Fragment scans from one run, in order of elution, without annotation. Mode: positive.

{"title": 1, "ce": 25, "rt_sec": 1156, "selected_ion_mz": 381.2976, "mz": [79.3430,97.4820,102.4871,133.3312,190.2309,195.1462,207.4672,225.4050,381.2983], "I": [1909,3853,2306,2052,1963,2104,2235,2041,10000]}

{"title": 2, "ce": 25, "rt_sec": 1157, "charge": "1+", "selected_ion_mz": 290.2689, "mz": [84.8975,242.2475,290.2675], "I": [372,1289,10000]}

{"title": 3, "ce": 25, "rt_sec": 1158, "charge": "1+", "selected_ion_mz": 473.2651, "mz": [97.4828,350.1038], "I": [10000,5352]}

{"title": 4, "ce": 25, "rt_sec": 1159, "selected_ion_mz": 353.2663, "mz": [90.9771,102.1284,103.1315,117.1078,137.8203,165.0972,336.7867,353.2662], "I": [2896,3687,10000,2074,1902,1898,2185,6519]}

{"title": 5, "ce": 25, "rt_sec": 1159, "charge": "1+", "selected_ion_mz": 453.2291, "mz": [102.1282], "I": [10000]}

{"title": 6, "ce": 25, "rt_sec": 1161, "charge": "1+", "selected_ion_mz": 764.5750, "mz": [97.4822,102.1282], "I": [264,10000]}

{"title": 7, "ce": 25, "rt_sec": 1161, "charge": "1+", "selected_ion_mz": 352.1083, "mz": [97.4834,102.1282,114.6947,139.5396,152.5051], "I": [462,10000,298,298,305]}

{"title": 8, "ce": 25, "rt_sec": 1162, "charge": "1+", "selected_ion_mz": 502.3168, "mz": [88.1128,116.8380,390.3585,416.3407], "I": [10000,983,1075,1201]}

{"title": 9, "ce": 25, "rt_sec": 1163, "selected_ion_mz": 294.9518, "mz": [90.9773,98.1353,277.2164,285.7497,294.9518], "I": [1549,1392,3350,1510,10000]}

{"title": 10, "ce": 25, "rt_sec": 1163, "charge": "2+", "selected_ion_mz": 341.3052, "mz": [75.3029,81.8199,97.4807,169.7362,182.1209,280.3760,337.7969,341.3077,358.1737,635.1368], "I": [3169,3298,10000,3333,3672,3049,3335,7227,3979,3943]}

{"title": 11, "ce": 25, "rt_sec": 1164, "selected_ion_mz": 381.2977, "mz": [91.7742,97.4834,122.5860,177.4980,223.5426,272.6366,326.2618,381.2992], "I": [1703,5063,1649,1635,1776,1643,2207,10000]}

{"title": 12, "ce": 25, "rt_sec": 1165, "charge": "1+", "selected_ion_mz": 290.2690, "mz": [157.1585,169.1389,242.2471,290.2672], "I": [329,334,1028,10000]}

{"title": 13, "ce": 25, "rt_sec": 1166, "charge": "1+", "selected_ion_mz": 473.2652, "mz": [75.2140,76.3595,89.8059,97.4808,97.4860,100.4728,126.1128,188.9093,361.1865], "I": [4832,4265,4456,10000,5269,5088,4417,5054,5957]}

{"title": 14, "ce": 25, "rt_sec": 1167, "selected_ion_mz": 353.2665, "mz": [78.0058,102.9332,103.1316,120.9818,242.1651,346.3892,353.2671], "I": [2976,3594,6694,3521,3164,3218,10000]}

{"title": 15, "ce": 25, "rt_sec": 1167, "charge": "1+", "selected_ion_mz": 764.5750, "mz": [102.1283], "I": [10000]}

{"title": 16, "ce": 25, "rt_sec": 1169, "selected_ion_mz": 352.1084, "mz": [93.9745,102.1283,140.0284,285.1566], "I": [325,10000,348,341]}

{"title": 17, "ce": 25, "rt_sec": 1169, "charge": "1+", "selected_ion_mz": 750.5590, "mz": [88.1127,244.1646,342.2242,374.2616,536.8879,616.3917], "I": [10000,346,320,315,358,370]}

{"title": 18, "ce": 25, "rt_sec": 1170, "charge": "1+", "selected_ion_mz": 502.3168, "mz": [79.2742,88.1127,89.9467,97.4789,158.6552,467.2916], "I": [1238,10000,1252,2644,1548,1532]}

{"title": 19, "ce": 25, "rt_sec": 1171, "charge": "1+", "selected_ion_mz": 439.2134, "mz": [88.1128,102.1282,237.9061,327.7343], "I": [3369,10000,456,518]}

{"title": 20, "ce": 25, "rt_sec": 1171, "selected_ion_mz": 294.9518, "mz": [174.1837,277.2168,294.9527], "I": [1893,4392,10000]}

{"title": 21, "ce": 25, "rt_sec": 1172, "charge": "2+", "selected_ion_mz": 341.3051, "mz": [95.0861,97.4788,97.4842,128.3668,180.4291,299.2567,341.3072,479.0886,549.1753,601.4252], "I": [6006,3962,8672,3652,3501,4695,10000,4912,3716,3989]}

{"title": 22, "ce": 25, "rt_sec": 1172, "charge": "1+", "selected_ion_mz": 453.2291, "mz": [102.1283], "I": [10000]}

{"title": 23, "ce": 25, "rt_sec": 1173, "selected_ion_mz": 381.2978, "mz": [80.9488,173.0937,180.8369,381.2974], "I": [1500,1265,1192,10000]}

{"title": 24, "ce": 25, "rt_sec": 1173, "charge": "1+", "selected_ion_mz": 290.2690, "mz": [115.8418,122.0814,133.0615,242.2478,276.0965,290.2675], "I": [302,600,320,1488,373,10000]}

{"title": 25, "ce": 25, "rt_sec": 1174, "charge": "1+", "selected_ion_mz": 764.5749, "mz": [102.1282], "I": [10000]}

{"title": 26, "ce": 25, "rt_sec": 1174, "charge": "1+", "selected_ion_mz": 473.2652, "mz": [89.7906,97.4822,101.6352,263.4006], "I": [4177,10000,4175,3748]}

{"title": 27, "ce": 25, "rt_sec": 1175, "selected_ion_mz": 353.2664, "mz": [80.9485,102.1284,103.0563,103.1315,125.0564,151.9250,156.1547,353.2686], "I": [4883,4375,2220,7812,2126,2330,2347,10000]}

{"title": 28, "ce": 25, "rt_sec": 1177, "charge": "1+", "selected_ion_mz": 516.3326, "mz": [102.1282,134.1173,217.1958,444.1589], "I": [10000,1677,1559,1571]}

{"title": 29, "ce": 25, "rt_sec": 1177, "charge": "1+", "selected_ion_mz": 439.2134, "mz": [88.1127,96.0710,102.1283,166.9527], "I": [3193,401,10000,454]}

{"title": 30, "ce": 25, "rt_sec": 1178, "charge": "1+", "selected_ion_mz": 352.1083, "mz": [102.1283], "I": [10000]}

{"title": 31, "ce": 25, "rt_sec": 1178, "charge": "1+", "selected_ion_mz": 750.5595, "mz": [88.1128,147.9191,380.0544,399.1515,634.0298,675.9347], "I": [10000,295,312,321,307,396]}

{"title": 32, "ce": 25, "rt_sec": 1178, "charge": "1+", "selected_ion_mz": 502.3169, "mz": [87.0996,88.1127,97.2310,97.4824,129.5859,200.5032,261.5851], "I": [992,10000,939,2856,1011,1100,1028]}

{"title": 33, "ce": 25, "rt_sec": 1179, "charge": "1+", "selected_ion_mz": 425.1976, "mz": [82.2462,88.1127,97.4836,114.7901,233.4796,239.6800,249.2257], "I": [1904,10000,2710,1962,2195,1842,1858]}

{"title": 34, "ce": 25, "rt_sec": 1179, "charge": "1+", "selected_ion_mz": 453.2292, "mz": [102.1283], "I": [10000]}

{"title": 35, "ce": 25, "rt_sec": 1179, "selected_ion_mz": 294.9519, "mz": [95.0864,138.9463,294.9525], "I": [1298,1288,10000]}

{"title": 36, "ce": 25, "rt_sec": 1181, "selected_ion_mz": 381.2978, "mz": [94.0961,108.9627,370.7319,381.2985], "I": [1608,1746,1760,10000]}

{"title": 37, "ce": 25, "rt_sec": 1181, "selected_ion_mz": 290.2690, "mz": [103.8893,162.8803,242.2467,290.2674], "I": [433,429,1236,10000]}

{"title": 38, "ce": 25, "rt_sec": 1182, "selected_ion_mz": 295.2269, "mz": [81.0707,90.9773,115.1462,277.2164,295.2258], "I": [4174,6506,3830,7524,10000]}

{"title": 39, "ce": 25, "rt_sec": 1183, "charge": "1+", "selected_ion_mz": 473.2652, "mz": [92.5056,97.4816,98.3282,105.5853,142.3470,247.4802,277.3993,282.7050], "I": [3674,10000,3674,3794,3589,3364,3291,3960]}

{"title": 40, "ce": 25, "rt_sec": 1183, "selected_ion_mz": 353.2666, "mz": [80.9484,103.1317,134.9357,161.9512,183.1522,195.2493,217.2746,353.2647], "I": [4417,5918,3655,3186,3066,3193,2947,10000]}

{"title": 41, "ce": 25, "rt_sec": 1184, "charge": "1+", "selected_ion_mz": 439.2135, "mz": [88.1127,102.1283,239.1488,428.3924], "I": [3928,10000,344,349]}

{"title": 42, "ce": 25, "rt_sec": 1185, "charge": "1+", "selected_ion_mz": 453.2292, "mz": [97.4825,102.1283], "I": [284,10000]}

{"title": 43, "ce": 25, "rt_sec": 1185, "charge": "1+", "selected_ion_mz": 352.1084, "mz": [75.8224,91.4245,97.4838,102.1283,150.2550,198.3057], "I": [328,286,514,10000,253,315]}

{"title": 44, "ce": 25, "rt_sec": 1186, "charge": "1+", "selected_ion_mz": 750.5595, "mz": [75.0953,88.1128,138.8913,368.1023,434.9650], "I": [252,10000,281,306,309]}

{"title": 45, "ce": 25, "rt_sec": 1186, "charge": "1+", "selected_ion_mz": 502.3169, "mz": [88.1128,98.1075,267.0977,374.1260,426.8571], "I": [10000,1036,1119,1053,1004]}

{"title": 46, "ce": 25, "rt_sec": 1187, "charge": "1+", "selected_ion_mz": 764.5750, "mz": [102.1283], "I": [10000]}

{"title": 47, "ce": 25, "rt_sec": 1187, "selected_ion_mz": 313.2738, "mz": [80.9486,81.0708,85.1020,95.0859,97.1019,107.9122,113.0962,255.0571,271.2264,313.2730], "I": [3025,2703,2522,4507,1874,1813,1783,2145,5605,10000]}

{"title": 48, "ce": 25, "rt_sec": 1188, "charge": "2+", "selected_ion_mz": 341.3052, "mz": [81.0708,91.2931,95.0860,95.9210,97.4841,109.1014,136.8442,274.9747,341.3052,522.7037], "I": [4263,3909,7700,4097,5952,4365,4534,4006,10000,4233]}

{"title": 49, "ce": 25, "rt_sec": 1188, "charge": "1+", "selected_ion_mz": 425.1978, "mz": [88.1128,102.1280,184.0197,354.8814], "I": [10000,1704,1178,1414]}

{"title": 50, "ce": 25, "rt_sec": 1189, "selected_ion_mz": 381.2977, "mz": [75.1416,97.4816,105.4062,110.3197,204.3716,362.6871,381.2971], "I": [1161,5034,1140,1256,1530,1449,10000]}

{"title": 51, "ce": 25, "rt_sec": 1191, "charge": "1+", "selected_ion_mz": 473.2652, "mz": [75.1053,82.1379,84.4967,97.4813,139.4614,173.6945], "I": [4529,4922,4214,10000,4209,4939]}

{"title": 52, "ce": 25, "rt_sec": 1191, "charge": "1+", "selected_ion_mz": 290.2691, "mz": [113.0439,122.0814,167.0130,204.2071,242.2478,257.9647,290.2678], "I": [366,477,400,436,1567,448,10000]}

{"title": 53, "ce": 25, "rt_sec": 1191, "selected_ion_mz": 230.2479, "mz": [85.0885,230.2480], "I": [357,10000]}

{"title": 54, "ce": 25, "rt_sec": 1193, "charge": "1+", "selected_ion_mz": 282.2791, "mz": [80.9485,83.0861,95.0860,126.1045,247.2436,265.2520,282.2779], "I": [4329,2979,1854,2120,2009,3220,10000]}

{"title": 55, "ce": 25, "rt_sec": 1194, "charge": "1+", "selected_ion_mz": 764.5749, "mz": [102.1283], "I": [10000]}

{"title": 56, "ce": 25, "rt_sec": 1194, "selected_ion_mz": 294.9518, "mz": [82.0742,83.0863,275.3077,277.2158,294.9519], "I": [1323,1472,1606,1725,10000]}

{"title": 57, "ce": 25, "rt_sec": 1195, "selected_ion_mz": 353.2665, "mz": [80.9485,102.1280,103.1314,119.9906,265.8945,353.2669], "I": [3757,4482,10000,1682,1910,7183]}

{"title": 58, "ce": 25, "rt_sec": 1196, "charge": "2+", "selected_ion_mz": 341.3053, "mz": [80.9486,95.0861,97.4796,97.4855,142.0068,225.5166,341.3051,346.6343,505.1925,638.1959], "I": [5073,8340,8525,6943,4504,4158,10000,4092,4680,3938]}

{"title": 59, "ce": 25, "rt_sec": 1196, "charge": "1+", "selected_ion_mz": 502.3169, "mz": [78.8907,81.8848,88.1128,107.9675,127.9577,319.1616,321.3086], "I": [1047,1069,10000,999,1142,1040,1223]}

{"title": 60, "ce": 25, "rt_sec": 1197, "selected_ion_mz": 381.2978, "mz": [80.4731,97.4806,222.2066,381.2973], "I": [1587,4700,1667,10000]}

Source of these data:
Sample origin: Homo sapiens
Mass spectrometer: Thermo Q Exactive Orbitrap
This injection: a blank or control run
This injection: genotype: control shRNA (shNC); medium: DMEM with 10% fetal bovine serum; extract: methanol-chloroform lipid extraction; method: positive ion mode; strain: RCC4; material: renal cancer cells
Project: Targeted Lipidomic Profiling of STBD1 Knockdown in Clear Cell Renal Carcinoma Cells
